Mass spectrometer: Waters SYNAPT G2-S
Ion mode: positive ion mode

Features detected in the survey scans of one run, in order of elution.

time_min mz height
11.13 741.2704 1.8e3
11.13 756.2960 1.8e3
11.13 738.6495 1.7e3
11.13 768.5886 1.7e3
11.13 828.5488 1.3e3
11.13 803.5333 1.3e3
11.21 441.2968 2.0e3
11.21 745.4791 1.9e3
11.21 771.5138 1.8e3
11.21 818.5184 1.7e3
11.21 713.6589 1.6e3
11.27 822.5221 1.7e3
11.27 736.9743 1.6e3
11.27 766.9876 1.4e3
11.35 744.4697 1.9e3
11.35 676.4312 1.7e3
11.35 834.5266 1.5e3
11.35 750.6947 1.4e3
11.35 759.5007 1.4e3
11.35 738.2901 1.3e3
11.35 723.4791 1.3e3
11.35 813.5129 1.3e3
11.41 825.5390 1.5e3
11.41 710.6218 1.5e3
11.41 811.5350 1.4e3
11.49 768.4936 1.9e3
11.49 780.0091 1.9e3
11.49 733.2831 1.9e3
11.49 744.4883 1.7e3
11.49 837.5535 1.7e3
11.49 718.1270 1.6e3
11.49 777.3169 1.6e3
11.49 743.6731 1.6e3
11.49 763.2940 1.2e3
11.49 755.4875 1.2e3
11.55 762.4997 1.9e3
11.55 279.0935 1.4e3
11.55 680.4411 1.2e3
11.55 831.5389 1.1e3
11.61 843.5367 1.2e3
